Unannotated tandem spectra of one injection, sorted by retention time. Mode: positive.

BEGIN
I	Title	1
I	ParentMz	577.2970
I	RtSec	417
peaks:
233.058 0.564 / 302.142 0.769 / 308.227 0.487 / 317.053 0.513 / 326.841 0.564 / 380.661 0.616 /
391.213 0.462 / 415.167 0.616 / 433.008 0.974 / 433.042 0.462 / 447.266 0.744 / 478.029 0.769 /
494.262 0.513 / 499.183 0.692 / 501.307 0.923 / 505.168 0.513 / 509.789 0.769 / 519.146 0.462 /
526.289 0.487 / 548.304 0.923 / 548.788 0.564 / 555.605 0.718 / 556.278 0.821 / 556.309 0.795 /
563.079 1.000 / 568.316 0.487 / 568.801 0.974 / 569.314 0.744
END

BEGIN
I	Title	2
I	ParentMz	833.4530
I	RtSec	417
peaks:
403.141 0.082 / 415.228 0.045 / 461.988 0.050 / 469.084 0.055 / 503.180 0.052 / 591.126 0.065 /
596.569 0.045 / 604.722 0.045 / 616.419 0.052 / 657.192 0.047 / 673.371 0.047 / 708.953 0.045 /
711.055 0.097 / 752.927 0.045 / 766.326 0.074 / 784.378 0.087 / 807.970 0.045 / 811.372 0.047 /
813.601 0.045 / 815.357 0.067 / 816.250 0.050 / 816.475 0.045 / 833.451 1.000
END

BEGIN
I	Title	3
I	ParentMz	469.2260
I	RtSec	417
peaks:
84.044 0.488 / 85.035 0.634 / 99.047 0.609 / 137.100 0.634 / 149.061 0.488 / 151.014 0.927 /
152.107 0.585 / 161.146 0.609 / 199.108 0.488 / 223.102 0.585 / 223.156 0.512 / 239.083 0.488 /
243.116 0.512 / 246.142 0.463 / 248.142 0.634 / 295.196 0.609 / 303.162 0.488 / 315.173 1.000 /
318.222 0.609 / 328.970 0.463 / 347.145 0.756 / 355.172 0.488 / 360.272 0.585 / 366.306 0.488 /
382.728 0.829 / 384.662 0.463 / 397.215 0.609 / 405.996 0.512 / 423.180 0.561 / 466.203 0.756
END

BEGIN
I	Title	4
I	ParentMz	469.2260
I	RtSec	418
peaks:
87.046 0.392 / 89.056 0.353 / 105.069 0.373 / 117.063 0.490 / 139.139 0.412 / 151.154 0.432 /
157.102 0.432 / 173.079 0.451 / 179.078 0.432 / 197.114 0.353 / 207.098 0.745 / 222.076 0.824 /
224.172 0.471 / 250.168 0.392 / 256.141 1.000 / 257.108 0.373 / 277.920 0.392 / 289.186 0.471 /
305.222 0.392 / 315.027 0.392 / 316.849 0.432 / 333.150 0.687 / 333.170 0.451 / 337.165 0.647 /
370.137 0.490 / 384.777 0.844 / 429.039 0.824 / 429.172 0.824 / 431.224 0.353 / 437.172 0.863 /
451.211 0.490 / 451.240 0.432 / 453.015 0.412 / 464.113 0.392
END

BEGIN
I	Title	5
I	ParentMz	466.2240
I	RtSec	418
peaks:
99.045 0.500 / 106.080 0.329 / 111.041 0.290 / 147.061 0.342 / 152.106 0.329 / 158.077 0.355 /
165.136 0.276 / 173.069 0.303 / 184.070 0.395 / 189.042 0.290 / 201.101 0.329 / 209.113 0.290 /
218.110 0.276 / 247.177 0.276 / 266.137 0.329 / 276.139 0.553 / 287.249 0.382 / 287.981 0.434 /
296.095 0.434 / 305.156 0.895 / 310.289 0.408 / 337.065 0.342 / 343.760 0.395 / 402.308 0.460 /
420.279 0.395 / 421.195 0.290 / 421.222 0.408 / 431.211 0.290 / 435.757 0.513 / 445.189 0.316 /
449.247 0.290 / 457.218 1.000
END

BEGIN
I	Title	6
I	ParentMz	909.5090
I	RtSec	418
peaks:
133.087 0.034 / 277.232 0.057 / 350.177 0.030 / 430.973 0.050 / 499.271 0.032 / 539.000 0.040 /
577.985 0.049 / 589.237 0.034 / 595.162 0.039 / 595.637 0.030 / 610.149 0.040 / 665.982 0.030 /
682.974 0.067 / 700.228 0.039 / 730.805 0.054 / 742.300 0.034 / 785.347 0.037 / 795.653 0.030 /
806.194 0.109 / 808.933 0.042 / 811.269 0.044 / 825.081 0.101 / 828.915 0.037 / 829.732 0.052 /
838.261 0.030 / 879.411 0.030 / 880.903 0.069 / 893.529 0.089 / 898.790 0.034 / 900.973 0.035 /
909.503 1.000
END

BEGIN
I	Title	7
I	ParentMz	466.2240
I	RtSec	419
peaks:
99.048 1.000 / 113.058 0.348 / 117.057 0.500 / 123.041 0.363 / 147.049 0.924 / 151.082 0.409 /
184.080 0.757 / 197.131 0.363 / 221.124 0.303 / 225.130 0.697 / 227.058 0.394 / 243.076 0.712 /
252.159 0.333 / 259.150 0.333 / 261.073 0.409 / 261.204 0.363 / 269.140 0.500 / 275.161 0.318 /
279.126 0.303 / 281.983 0.394 / 312.199 0.303 / 328.018 0.303 / 341.083 0.455 / 342.167 0.303 /
353.223 0.303 / 358.888 0.439 / 359.200 0.333 / 370.018 0.333 / 374.366 0.515 / 391.230 0.318 /
406.312 0.363 / 409.149 0.303 / 425.225 0.333 / 431.222 0.667 / 435.279 0.424 / 445.219 0.333
END

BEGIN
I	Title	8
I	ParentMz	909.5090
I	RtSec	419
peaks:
99.040 0.044 / 175.109 0.055 / 323.214 0.044 / 337.186 0.051 / 368.165 0.060 / 391.070 0.058 /
391.097 0.044 / 469.263 0.048 / 484.153 0.046 / 500.944 0.042 / 647.069 0.055 / 656.025 0.046 /
694.797 0.053 / 731.336 0.055 / 747.972 0.083 / 749.939 0.108 / 754.287 0.042 / 793.004 0.042 /
794.430 0.072 / 870.265 0.042 / 875.540 0.044 / 883.247 0.055 / 886.757 0.051 / 886.919 0.046 /
893.539 0.099 / 893.561 0.119 / 900.817 0.046 / 902.165 0.048 / 909.497 1.000
END

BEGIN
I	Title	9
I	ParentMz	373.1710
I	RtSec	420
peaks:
98.098 0.377 / 123.040 0.311 / 133.103 0.754 / 149.109 0.295 / 154.070 0.508 / 169.089 0.475 /
177.071 0.672 / 188.071 0.475 / 190.089 0.344 / 195.053 0.492 / 196.115 0.410 / 202.117 0.295 /
226.021 0.311 / 230.190 0.311 / 231.063 0.525 / 236.032 0.295 / 238.115 0.492 / 245.167 0.295 /
248.173 0.295 / 251.004 0.295 / 255.169 0.672 / 274.131 0.295 / 285.142 0.295 / 290.994 0.360 /
291.189 0.328 / 291.837 0.393 / 292.234 1.000 / 299.163 0.311 / 326.751 0.311 / 329.202 0.688 /
332.106 0.328 / 332.136 0.360 / 332.179 0.360 / 333.228 0.393 / 336.136 0.393 / 338.068 0.328
END

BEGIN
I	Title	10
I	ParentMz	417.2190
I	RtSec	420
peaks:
79.064 0.318 / 82.038 0.318 / 93.044 0.492 / 113.105 0.286 / 125.057 0.667 / 140.074 0.397 /
149.068 0.429 / 156.069 0.318 / 157.103 0.460 / 163.087 0.334 / 168.020 0.381 / 205.082 0.318 /
220.965 0.318 / 222.107 0.318 / 223.830 0.460 / 225.155 0.302 / 239.093 0.921 / 261.080 0.556 /
262.186 0.349 / 274.052 0.460 / 276.125 0.429 / 278.873 0.794 / 284.103 0.334 / 293.216 0.365 /
327.297 0.318 / 329.197 0.302 / 334.847 0.318 / 335.023 0.365 / 340.193 0.302 / 371.257 1.000 /
372.246 0.334 / 373.194 0.508 / 376.176 0.556 / 376.225 0.334 / 377.189 0.444 / 415.413 0.334
END

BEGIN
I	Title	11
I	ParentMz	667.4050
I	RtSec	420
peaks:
140.070 0.528 / 221.087 0.528 / 247.125 0.528 / 270.012 0.777 / 274.953 0.500 / 283.081 0.666 /
303.159 0.556 / 330.263 0.861 / 339.385 0.556 / 343.278 0.777 / 350.160 0.694 / 355.179 0.777 /
358.063 0.805 / 382.135 0.666 / 424.969 0.916 / 434.441 0.694 / 436.191 0.972 / 442.215 0.556 /
455.083 0.500 / 478.284 0.528 / 487.692 0.861 / 504.259 0.722 / 514.349 1.000 / 551.259 0.556 /
565.257 0.666 / 571.276 0.694 / 589.268 0.666 / 599.326 0.694 / 602.449 0.639 / 606.990 0.639 /
607.864 0.528 / 607.973 0.722 / 625.370 0.500 / 655.334 0.556
END

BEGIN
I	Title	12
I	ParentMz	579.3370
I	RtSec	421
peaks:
135.083 0.240 / 143.085 0.188 / 242.155 0.188 / 257.158 0.229 / 271.162 0.323 / 291.977 0.323 /
306.054 0.198 / 307.168 0.292 / 327.081 0.250 / 347.955 0.229 / 375.259 0.208 / 385.236 0.281 /
388.165 0.208 / 410.085 0.188 / 416.808 0.250 / 417.168 0.271 / 423.126 0.219 / 462.701 0.250 /
482.760 0.198 / 520.161 0.344 / 520.300 0.250 / 538.159 0.188 / 557.744 0.188 / 558.289 0.302 /
570.312 0.250 / 579.344 1.000
END

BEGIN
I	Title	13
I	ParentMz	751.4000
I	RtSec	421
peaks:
120.079 0.030 / 178.999 0.036 / 213.098 0.030 / 282.210 0.034 / 319.197 0.033 / 340.265 0.059 /
345.223 0.051 / 350.080 0.056 / 360.037 0.033 / 406.208 0.038 / 475.246 0.031 / 489.055 0.033 /
499.603 0.039 / 510.305 0.039 / 519.015 0.036 / 553.192 0.030 / 565.074 0.033 / 587.752 0.034 /
642.720 0.033 / 693.887 0.054 / 706.181 0.030 / 715.302 0.041 / 751.405 1.000
END

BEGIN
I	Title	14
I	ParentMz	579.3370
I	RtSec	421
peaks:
97.951 0.177 / 179.071 0.123 / 226.053 0.143 / 251.130 0.198 / 253.152 0.143 / 269.086 0.164 /
273.032 0.137 / 290.275 0.218 / 301.070 0.232 / 305.147 0.164 / 323.208 0.143 / 324.083 0.143 /
336.126 0.164 / 344.065 0.157 / 363.306 0.567 / 384.127 0.143 / 423.175 0.546 / 437.028 0.211 /
438.271 0.280 / 452.236 0.225 / 453.133 0.211 / 467.318 0.130 / 480.335 0.280 / 481.213 0.294 /
492.260 0.157 / 495.112 0.137 / 505.179 0.191 / 507.675 0.137 / 515.975 0.137 / 525.813 0.328 /
532.579 0.150 / 533.235 0.130 / 538.017 0.232 / 552.291 0.130 / 561.288 0.205 / 579.344 1.000
END

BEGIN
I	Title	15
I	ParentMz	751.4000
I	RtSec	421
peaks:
132.101 0.360 / 133.082 0.360 / 181.046 0.520 / 186.078 0.720 / 229.054 0.500 / 288.999 0.560 /
380.286 0.360 / 447.212 0.360 / 450.230 0.400 / 451.209 0.480 / 490.693 0.400 / 491.196 0.360 /
508.353 0.360 / 532.897 0.400 / 551.714 0.520 / 558.886 0.480 / 560.317 0.620 / 580.978 0.560 /
637.502 1.000 / 639.262 0.420 / 657.206 0.500 / 688.353 0.580 / 709.762 0.380 / 722.608 0.400 /
743.969 0.400 / 746.022 0.480
END

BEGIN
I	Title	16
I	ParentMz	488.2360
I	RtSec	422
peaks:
99.046 1.000 / 101.058 0.269 / 105.048 0.210 / 106.069 0.219 / 107.084 0.235 / 124.090 0.219 /
125.100 0.261 / 133.087 0.176 / 184.170 0.294 / 202.108 0.294 / 229.012 0.168 / 237.047 0.185 /
261.076 0.277 / 269.135 0.185 / 308.373 0.219 / 310.938 0.328 / 331.130 0.193 / 365.156 0.328 /
371.091 0.277 / 376.197 0.294 / 391.197 0.252 / 393.203 0.202 / 401.186 0.219 / 413.036 0.244 /
427.186 0.219 / 444.204 0.235 / 447.337 0.185 / 471.341 0.176
END

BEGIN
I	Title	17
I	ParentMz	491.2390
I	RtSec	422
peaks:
131.072 1.000 / 134.090 0.927 / 156.066 0.512 / 184.136 0.512 / 209.117 0.659 / 239.986 0.488 /
248.105 0.537 / 258.927 0.537 / 260.174 0.488 / 285.089 0.488 / 296.058 0.537 / 297.097 0.464 /
315.932 0.488 / 319.159 0.659 / 323.139 0.488 / 337.125 0.561 / 355.018 0.586 / 371.315 0.951 /
381.147 0.464 / 382.172 0.829 / 391.202 0.464 / 396.212 0.586 / 398.873 0.586 / 409.051 0.488 /
411.075 0.512 / 419.727 0.537 / 421.248 0.537 / 439.082 0.610 / 446.193 0.488 / 448.161 0.488 /
459.194 0.488 / 461.472 0.561 / 463.387 0.878
END

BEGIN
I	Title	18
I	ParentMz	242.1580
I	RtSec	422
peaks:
93.986 0.424 / 109.102 0.321 / 115.978 0.398 / 118.981 0.270 / 119.087 0.308 / 123.101 0.321 /
129.068 0.308 / 133.101 0.295 / 155.095 0.398 / 156.083 0.578 / 156.091 0.282 / 161.065 0.308 /
161.105 0.308 / 169.099 0.282 / 170.096 0.270 / 171.105 0.552 / 181.085 0.308 / 183.109 0.385 /
185.120 1.000 / 185.131 0.347 / 186.123 0.499 / 186.133 0.875 / 188.164 0.488 / 194.106 0.308 /
196.007 0.347 / 198.129 0.591 / 199.130 0.629 / 199.144 0.475 / 200.150 0.308 / 208.110 0.308 /
210.125 0.604 / 212.151 0.667 / 227.069 0.321 / 227.084 0.732 / 227.178 0.604 / 242.159 0.937
END

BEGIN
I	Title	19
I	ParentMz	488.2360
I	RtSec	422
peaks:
99.042 0.952 / 100.048 0.537 / 119.088 0.781 / 134.090 1.000 / 222.115 0.634 / 237.073 0.927 /
245.133 0.585 / 261.123 0.585 / 263.112 0.537 / 290.143 0.488 / 297.045 0.561 / 305.138 0.610 /
314.027 0.512 / 325.175 0.683 / 341.092 0.610 / 343.183 0.585 / 348.755 0.585 / 350.189 0.537 /
350.275 0.512 / 359.218 0.610 / 383.989 0.561 / 393.211 0.610 / 407.104 0.732 / 409.169 0.854 /
421.190 0.683 / 429.222 0.732 / 431.248 0.512 / 471.191 0.561 / 481.257 0.610
END

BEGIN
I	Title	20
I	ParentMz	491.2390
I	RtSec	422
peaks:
81.071 0.407 / 116.064 0.556 / 120.084 0.333 / 141.090 0.463 / 147.082 0.481 / 157.134 0.426 /
196.170 0.426 / 211.103 0.481 / 213.125 0.500 / 237.126 0.574 / 250.134 0.444 / 257.137 0.444 /
258.174 0.500 / 269.104 0.667 / 296.107 0.389 / 313.082 0.370 / 314.955 0.500 / 322.365 0.352 /
323.151 1.000 / 332.086 0.444 / 342.180 0.648 / 366.106 0.370 / 368.103 0.611 / 373.163 0.481 /
396.218 0.389 / 398.065 0.537 / 409.156 0.611 / 411.205 0.444 / 418.298 0.500 / 420.122 0.611 /
423.231 0.611 / 431.291 0.667 / 445.280 0.352 / 464.235 0.685
END

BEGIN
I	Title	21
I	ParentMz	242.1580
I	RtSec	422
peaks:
81.017 0.209 / 82.985 0.264 / 98.961 0.231 / 109.108 0.331 / 123.037 0.309 / 144.089 0.231 /
145.067 0.231 / 154.041 0.452 / 155.009 0.231 / 165.077 0.220 / 170.089 0.331 / 170.100 0.408 /
171.090 0.220 / 171.101 0.276 / 172.107 0.264 / 183.129 0.474 / 185.117 1.000 / 185.125 0.645 /
186.113 0.209 / 196.075 0.309 / 198.018 0.309 / 198.127 0.441 / 198.139 0.529 / 199.130 0.220 /
199.141 0.397 / 202.071 0.253 / 202.132 0.220 / 207.118 0.231 / 209.109 0.220 / 210.120 0.231 /
213.157 0.264 / 215.085 0.242 / 224.138 0.229 / 224.147 0.579 / 227.176 0.507 / 242.156 0.708
END

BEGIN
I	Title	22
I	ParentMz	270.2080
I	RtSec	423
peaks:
55.056 0.031 / 69.069 0.036 / 74.064 0.167 / 83.087 0.051 / 93.072 0.060 / 99.052 0.045 /
100.107 0.039 / 114.095 0.045 / 116.073 1.000 / 129.069 0.045 / 130.065 0.059 / 138.090 0.055 /
146.093 0.026 / 147.103 0.025 / 156.086 0.028 / 183.090 0.049 / 184.110 0.026 / 185.137 0.036 /
196.131 0.030 / 197.212 0.059 / 199.144 0.033 / 201.124 0.054 / 210.057 0.026 / 226.149 0.058 /
227.157 0.031 / 229.056 0.028 / 229.096 0.040 / 230.160 0.027 / 240.179 0.059 / 252.174 0.118 /
252.184 0.180 / 254.174 0.028 / 254.194 0.028 / 254.202 0.033 / 255.096 0.026 / 255.215 0.081
END

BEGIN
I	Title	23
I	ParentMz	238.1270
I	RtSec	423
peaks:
95.064 0.079 / 95.081 0.053 / 97.065 0.076 / 103.058 0.070 / 105.074 0.059 / 107.084 0.053 /
107.090 0.148 / 107.893 0.059 / 118.070 0.219 / 119.088 0.129 / 124.003 0.053 / 129.068 0.067 /
133.104 0.225 / 134.957 0.053 / 136.952 0.061 / 137.961 0.094 / 145.109 0.097 / 147.115 0.067 /
156.978 0.061 / 161.133 0.129 / 168.098 0.059 / 178.083 0.082 / 180.079 0.059 / 180.184 0.108 /
182.098 0.079 / 196.085 0.056 / 208.109 0.442 / 209.116 0.149 / 209.127 0.117 / 210.130 0.278 /
210.148 0.117 / 222.043 0.056 / 222.132 0.588 / 223.096 0.126 / 223.135 1.000 / 224.141 0.132
END

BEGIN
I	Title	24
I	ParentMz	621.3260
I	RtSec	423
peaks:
235.116 0.094 / 240.998 0.082 / 249.107 0.140 / 266.025 0.078 / 285.150 0.094 / 295.188 0.103 /
302.082 0.185 / 319.143 0.094 / 342.126 0.086 / 361.146 0.103 / 378.723 0.144 / 381.135 0.107 /
395.215 0.082 / 408.189 0.090 / 414.138 0.205 / 429.125 0.099 / 433.223 0.094 / 449.264 0.205 /
456.007 0.078 / 464.257 0.140 / 474.321 0.082 / 494.264 0.111 / 540.016 0.131 / 558.778 0.136 /
580.486 0.086 / 581.309 0.103 / 587.175 0.090 / 588.238 0.086 / 596.636 0.074 / 621.330 1.000
END

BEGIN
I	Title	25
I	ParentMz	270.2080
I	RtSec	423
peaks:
67.059 0.077 / 72.078 0.047 / 74.063 0.077 / 83.094 0.055 / 88.077 0.045 / 95.088 0.071 /
100.115 0.055 / 110.094 0.042 / 111.085 0.113 / 116.072 1.000 / 117.080 0.099 / 135.119 0.055 /
135.129 0.091 / 139.026 0.061 / 160.112 0.048 / 161.120 0.061 / 170.097 0.045 / 172.115 0.081 /
173.090 0.049 / 183.123 0.047 / 190.168 0.113 / 198.125 0.044 / 205.097 0.045 / 212.148 0.063 /
213.159 0.113 / 224.133 0.061 / 225.081 0.044 / 226.164 0.095 / 230.158 0.103 / 236.142 0.044 /
240.140 0.077 / 252.171 0.322 / 252.185 0.135 / 252.245 0.055 / 253.172 0.071 / 254.192 0.142
END

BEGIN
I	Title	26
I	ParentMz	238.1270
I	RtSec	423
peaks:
55.054 0.070 / 67.057 0.074 / 81.016 0.088 / 105.075 0.067 / 107.090 0.222 / 117.075 0.077 /
122.059 0.106 / 131.035 0.070 / 131.082 0.085 / 135.005 0.070 / 135.126 0.088 / 137.970 0.085 /
140.112 0.085 / 140.958 0.109 / 152.902 0.070 / 168.080 0.102 / 168.089 0.106 / 169.107 0.070 /
174.117 0.099 / 178.079 0.120 / 179.010 0.296 / 182.096 0.172 / 189.162 0.134 / 194.097 0.306 /
197.044 0.092 / 208.117 0.318 / 208.126 0.092 / 209.114 0.204 / 209.125 0.182 / 210.126 0.144 /
222.127 1.000 / 223.124 0.202 / 223.138 0.906 / 223.159 0.158 / 224.140 0.127 / 225.138 0.085
END

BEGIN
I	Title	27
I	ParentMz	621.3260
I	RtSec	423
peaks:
145.100 0.324 / 210.093 0.309 / 232.113 0.353 / 251.062 0.338 / 301.186 0.441 / 312.021 1.000 /
329.150 0.382 / 348.200 0.353 / 363.904 0.309 / 371.081 0.456 / 373.161 0.603 / 382.195 0.559 /
410.178 0.368 / 423.036 0.324 / 463.208 0.324 / 478.330 0.294 / 505.774 0.676 / 515.219 0.441 /
520.004 0.397 / 530.847 0.382 / 537.947 0.294 / 539.317 0.588 / 542.750 0.294 / 555.287 0.294 /
576.800 0.544 / 581.194 0.882 / 581.252 0.397 / 586.375 0.397 / 592.325 1.000 / 599.271 0.353 /
600.311 0.574 / 604.257 0.294 / 607.631 0.353 / 613.328 0.338 / 614.348 0.309 / 615.397 0.368
END

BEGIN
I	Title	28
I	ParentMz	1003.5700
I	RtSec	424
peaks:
106.042 0.684 / 176.099 0.658 / 241.182 0.500 / 556.944 0.790 / 571.192 0.526 / 695.303 0.526 /
701.066 0.526 / 727.552 0.474 / 741.899 0.553 / 747.106 0.711 / 752.212 0.632 / 816.310 0.500 /
830.932 0.474 / 844.159 0.526 / 849.897 0.632 / 877.680 0.632 / 910.977 1.000 / 915.858 0.474 /
922.037 0.763 / 932.079 0.553 / 940.536 0.737 / 943.423 0.526 / 963.967 0.500 / 972.806 0.684 /
985.772 0.711
END

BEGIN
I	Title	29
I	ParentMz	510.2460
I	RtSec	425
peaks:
80.951 0.035 / 81.074 0.083 / 89.057 0.031 / 99.050 0.053 / 137.832 0.054 / 161.137 0.035 /
202.098 0.054 / 207.060 0.053 / 232.097 0.031 / 247.061 0.033 / 251.125 0.039 / 259.149 0.042 /
265.110 1.000 / 267.093 0.034 / 281.193 0.031 / 285.105 0.039 / 287.142 0.031 / 307.171 0.058 /
311.153 0.034 / 323.222 0.038 / 342.184 0.037 / 345.383 0.045 / 357.065 0.039 / 359.237 0.063 /
386.812 0.048 / 398.094 0.038 / 410.805 0.034 / 425.695 0.035 / 435.473 0.041 / 442.223 0.044 /
447.104 0.035 / 490.359 0.032 / 492.315 0.034
END

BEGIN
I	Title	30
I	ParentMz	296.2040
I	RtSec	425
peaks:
82.063 0.225 / 85.049 0.730 / 98.977 0.281 / 109.987 0.472 / 111.068 0.315 / 115.059 0.236 /
135.114 0.225 / 137.060 0.281 / 138.018 0.303 / 148.110 0.348 / 149.125 0.225 / 151.077 0.326 /
151.118 0.236 / 152.076 0.236 / 155.042 0.674 / 173.068 0.225 / 174.849 0.225 / 185.127 1.000 /
186.066 0.281 / 195.061 0.910 / 195.069 0.478 / 197.125 0.303 / 207.100 0.438 / 212.094 0.236 /
213.093 0.258 / 213.120 0.371 / 223.144 0.236 / 228.181 0.281 / 232.131 0.562 / 251.103 0.258 /
253.188 0.270 / 260.231 0.247 / 267.190 0.281 / 278.183 0.257 / 278.192 0.543 / 279.099 0.270
END

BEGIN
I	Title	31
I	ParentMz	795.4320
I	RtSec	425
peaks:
103.036 0.026 / 177.111 0.026 / 231.164 0.025 / 388.937 0.040 / 401.054 0.033 / 403.304 0.033 /
414.428 0.025 / 423.242 0.070 / 462.489 0.025 / 487.094 0.104 / 505.143 0.032 / 525.083 0.028 /
544.766 0.029 / 572.215 0.043 / 629.666 0.035 / 659.270 0.039 / 670.116 0.029 / 672.901 0.033 /
673.016 0.026 / 684.898 0.045 / 688.242 0.035 / 699.384 0.071 / 750.134 0.025 / 750.165 0.049 /
751.454 0.028 / 772.858 0.035 / 795.434 1.000
END

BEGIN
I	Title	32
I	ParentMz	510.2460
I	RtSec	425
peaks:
99.046 0.122 / 135.087 0.056 / 149.021 0.105 / 149.028 0.054 / 149.105 0.124 / 176.110 0.096 /
189.056 0.059 / 207.067 0.288 / 229.053 0.117 / 239.005 0.082 / 240.227 0.075 / 245.041 0.094 /
255.123 0.096 / 265.105 1.000 / 265.115 0.284 / 279.956 0.059 / 284.087 0.061 / 287.096 0.054 /
290.085 0.065 / 298.175 0.061 / 315.130 0.051 / 327.138 0.068 / 333.389 0.185 / 375.123 0.068 /
387.246 0.063 / 417.238 0.131 / 428.250 0.061 / 429.096 0.075 / 433.947 0.056 / 453.103 0.077 /
457.013 0.080 / 463.081 0.075 / 466.993 0.051 / 469.976 0.068 / 477.064 0.077 / 499.787 0.105
END

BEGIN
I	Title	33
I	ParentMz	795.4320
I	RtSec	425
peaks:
134.098 0.050 / 167.045 0.034 / 275.195 0.037 / 306.227 0.032 / 381.242 0.029 / 387.162 0.031 /
469.217 0.029 / 485.999 0.047 / 495.052 0.034 / 518.230 0.027 / 542.131 0.029 / 546.055 0.027 /
550.027 0.027 / 571.727 0.027 / 577.827 0.040 / 604.353 0.034 / 608.914 0.028 / 639.178 0.029 /
665.159 0.069 / 707.719 0.028 / 725.339 0.027 / 731.052 0.032 / 752.881 0.028 / 756.301 0.094 /
757.663 0.047 / 765.062 0.029 / 780.168 0.043 / 787.406 0.029 / 795.439 1.000
END

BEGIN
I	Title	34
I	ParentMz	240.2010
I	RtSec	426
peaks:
57.069 0.225 / 57.074 0.140 / 67.055 0.290 / 71.090 0.264 / 81.074 0.328 / 83.088 0.360 /
91.056 0.226 / 92.063 0.258 / 93.059 0.269 / 94.981 0.134 / 95.087 0.790 / 109.069 0.156 /
109.102 1.000 / 123.113 0.129 / 127.953 0.129 / 135.084 0.199 / 142.911 0.237 / 152.067 0.183 /
157.101 0.134 / 158.049 0.151 / 159.024 0.646 / 180.091 0.194 / 183.173 0.312 / 183.186 0.188 /
184.120 0.296 / 185.129 0.360 / 196.050 0.161 / 196.112 0.539 / 197.126 0.253 / 198.118 0.161 /
210.102 0.253 / 211.114 0.242 / 211.133 0.226 / 222.128 0.161 / 225.109 0.194 / 225.158 0.306
END

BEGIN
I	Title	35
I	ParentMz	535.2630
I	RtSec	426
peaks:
133.088 1.000 / 175.099 0.511 / 191.094 0.600 / 210.143 0.444 / 222.127 0.444 / 236.080 0.400 /
243.125 0.622 / 265.136 0.444 / 270.325 0.444 / 287.072 0.422 / 291.073 0.844 / 291.156 0.422 /
301.187 0.733 / 313.127 0.489 / 320.195 0.778 / 322.021 0.866 / 326.167 0.555 / 327.192 0.511 /
328.121 0.444 / 337.055 0.400 / 365.274 0.422 / 375.935 0.555 / 377.148 0.533 / 411.235 0.489 /
417.047 0.644 / 430.138 0.444 / 433.000 0.422 / 445.958 0.533 / 459.264 0.600 / 461.676 0.600 /
489.224 0.800 / 494.273 0.422 / 495.124 0.489 / 507.453 0.866 / 509.762 0.533 / 512.246 0.644
END

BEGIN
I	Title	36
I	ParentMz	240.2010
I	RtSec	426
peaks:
57.070 0.371 / 93.065 0.185 / 95.086 0.195 / 97.111 0.269 / 108.923 0.297 / 109.100 1.000 /
109.107 0.668 / 111.949 0.185 / 112.956 0.195 / 113.097 0.297 / 120.084 0.223 / 123.083 0.232 /
135.126 0.825 / 140.962 0.389 / 154.077 0.195 / 179.997 0.223 / 180.104 0.260 / 181.091 0.232 /
183.081 0.223 / 183.170 0.232 / 184.114 0.362 / 184.177 0.223 / 185.111 0.260 / 193.080 0.195 /
196.114 0.965 / 197.095 0.714 / 197.108 0.241 / 198.182 0.223 / 210.125 0.352 / 210.140 0.287 /
211.135 0.343 / 212.144 0.287 / 222.121 0.334 / 223.139 0.213 / 224.106 0.223 / 226.057 0.195
END

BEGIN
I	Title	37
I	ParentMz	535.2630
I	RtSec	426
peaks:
89.064 0.408 / 99.086 1.000 / 174.031 0.370 / 203.151 1.000 / 219.134 0.389 / 226.073 0.519 /
228.149 0.445 / 243.065 0.370 / 266.073 0.704 / 291.124 0.722 / 301.088 0.370 / 305.138 0.408 /
309.100 0.445 / 311.122 0.630 / 317.265 0.370 / 347.156 0.333 / 387.185 0.408 / 391.093 0.352 /
411.133 0.426 / 423.064 0.445 / 433.257 0.796 / 434.204 0.333 / 439.109 0.333 / 452.770 0.537 /
459.264 0.426 / 461.106 0.333 / 477.097 0.370 / 506.760 0.982 / 510.262 0.352 / 526.770 0.463
END

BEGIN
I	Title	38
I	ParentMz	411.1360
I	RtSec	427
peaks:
76.021 0.403 / 124.951 0.387 / 149.025 1.000 / 175.053 0.306 / 184.211 0.500 / 191.115 0.322 /
197.993 0.387 / 207.172 0.339 / 210.042 0.306 / 210.100 0.339 / 211.095 0.387 / 220.175 0.355 /
223.107 0.339 / 235.129 0.339 / 242.047 0.419 / 245.072 0.355 / 257.085 0.419 / 269.068 0.435 /
281.112 0.484 / 296.170 0.306 / 305.226 0.754 / 307.110 0.403 / 307.153 0.581 / 313.225 0.339 /
314.281 0.371 / 318.111 0.581 / 329.221 0.403 / 348.130 0.306 / 351.141 0.935 / 351.877 0.500 /
352.142 0.581 / 352.154 0.984 / 353.199 0.484 / 365.235 0.306 / 371.014 0.322 / 379.143 0.516
END

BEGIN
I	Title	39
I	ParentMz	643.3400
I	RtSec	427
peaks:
107.963 0.043 / 147.103 0.041 / 197.113 0.063 / 210.120 0.054 / 230.085 0.052 / 245.113 0.041 /
262.172 0.054 / 265.223 0.045 / 267.137 0.043 / 343.196 0.102 / 349.156 0.052 / 351.211 0.039 /
362.193 0.058 / 362.271 0.039 / 375.234 0.041 / 386.065 0.043 / 387.156 0.050 / 393.222 0.043 /
416.134 0.045 / 416.986 0.043 / 427.081 0.061 / 428.213 0.102 / 438.187 0.052 / 451.205 0.045 /
496.388 0.054 / 509.363 0.039 / 523.063 0.058 / 533.688 0.069 / 553.308 0.048 / 577.306 0.041 /
584.037 0.048 / 604.032 0.065 / 616.839 0.052 / 625.208 0.050 / 630.570 0.045 / 643.344 1.000
END

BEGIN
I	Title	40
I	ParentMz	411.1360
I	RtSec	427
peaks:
85.060 0.139 / 100.114 0.180 / 110.034 0.173 / 119.058 0.139 / 123.039 0.166 / 138.132 0.139 /
149.024 0.679 / 149.035 0.409 / 150.027 0.291 / 179.088 0.139 / 190.061 0.277 / 191.111 0.152 /
206.064 0.319 / 207.059 0.152 / 217.164 0.145 / 232.017 0.596 / 238.148 0.145 / 242.066 0.159 /
245.098 0.145 / 245.137 0.139 / 253.132 0.145 / 261.195 0.173 / 263.135 0.152 / 268.140 0.145 /
269.131 0.180 / 291.126 0.513 / 295.069 0.242 / 311.225 0.270 / 325.133 0.152 / 325.144 0.166 /
351.140 1.000 / 352.153 0.180 / 352.215 0.152 / 356.912 0.194 / 370.108 0.263 / 371.134 0.166
END

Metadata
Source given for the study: cover crops
Study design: Root exudates of about 19 cover crop species were profiled by untapped LC-MS/MS in data-dependent acquisition mode. Each species has about three replicates, alongside pooled QC and blank samples. The design supports comparing exudate profiles between species.
Preparation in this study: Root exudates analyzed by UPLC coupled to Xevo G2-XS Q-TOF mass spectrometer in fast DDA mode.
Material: root exudate
Project: CoverCrop RootExudates LCMS/MS DDA
